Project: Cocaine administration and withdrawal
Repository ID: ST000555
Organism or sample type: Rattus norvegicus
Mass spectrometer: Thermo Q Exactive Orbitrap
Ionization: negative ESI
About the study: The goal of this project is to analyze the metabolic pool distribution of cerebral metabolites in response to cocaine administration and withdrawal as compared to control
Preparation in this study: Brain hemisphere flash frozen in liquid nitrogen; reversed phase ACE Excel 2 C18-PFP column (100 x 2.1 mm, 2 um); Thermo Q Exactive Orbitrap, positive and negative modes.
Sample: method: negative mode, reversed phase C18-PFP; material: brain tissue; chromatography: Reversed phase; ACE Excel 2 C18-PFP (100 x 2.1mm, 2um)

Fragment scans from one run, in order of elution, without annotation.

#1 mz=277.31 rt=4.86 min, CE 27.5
[205.19,45]
[206.16,5]
[221.05,6]
[233.18,100]
[234.19,12]

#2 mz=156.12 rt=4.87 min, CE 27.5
[57.96,3]
[61.02,2]
[70.98,10]
[82.94,2]
[95.85,5]
[101.01,6]
[110.97,47]
[112.07,13]
[112.96,28]
[115.00,3]
[117.01,2]
[124.06,2]
[124.99,11]
[127.03,13]
[127.81,3]
[128.72,2]
[137.01,29]
[138.11,10]
[138.97,7]
[140.77,4]
[147.38,4]
[156.08,100]

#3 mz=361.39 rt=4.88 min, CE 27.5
[299.21,100]
[300.31,20]
[317.20,26]
[318.28,5]
[325.23,4]
[343.20,45]
[344.23,10]

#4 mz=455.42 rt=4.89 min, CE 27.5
[279.22,6]
[280.33,3]
[323.31,23]
[324.38,4]
[336.31,89]
[337.34,17]
[340.34,69]
[341.37,19]
[349.30,4]
[362.42,4]
[367.41,5]
[375.34,4]
[380.31,100]
[381.30,18]
[392.35,3]
[393.33,76]
[394.34,21]
[398.33,14]
[411.36,74]
[412.41,22]
[437.38,47]
[438.41,13]

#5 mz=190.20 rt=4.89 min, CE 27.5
[189.40,9]
[190.22,100]

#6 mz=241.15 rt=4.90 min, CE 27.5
[110.97,7]
[128.89,100]
[195.08,4]
[197.10,5]
[221.15,4]
[223.13,71]
[224.20,3]

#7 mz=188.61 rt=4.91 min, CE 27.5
[114.90,1]
[169.18,6]
[171.06,1]
[188.34,100]

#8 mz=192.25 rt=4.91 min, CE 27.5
[160.81,1]
[171.17,2]
[173.18,1]
[192.23,100]

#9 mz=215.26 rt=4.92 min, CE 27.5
[169.14,35]
[170.03,5]
[171.04,5]
[179.12,8]
[197.05,100]
[198.14,12]

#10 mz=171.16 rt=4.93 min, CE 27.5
[127.06,1]
[153.13,1]
[171.02,100]

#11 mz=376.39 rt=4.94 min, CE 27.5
[181.10,6]
[234.17,9]
[257.24,10]
[282.17,6]
[283.27,6]
[295.20,7]
[298.35,9]
[299.09,10]
[301.17,29]
[302.36,5]
[314.24,10]
[314.99,9]
[331.29,15]
[332.09,6]
[343.17,50]
[344.51,9]
[345.35,7]
[357.41,29]
[358.30,100]
[359.36,35]
[360.34,16]
[361.16,8]

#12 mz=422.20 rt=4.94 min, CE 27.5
[123.85,48]
[150.92,5]
[203.09,25]
[229.06,4]
[231.22,3]
[232.04,26]
[256.02,37]
[257.12,6]
[314.38,7]
[316.06,100]
[317.09,17]
[377.31,3]
[389.92,4]
[392.27,4]
[394.17,3]
[406.24,5]
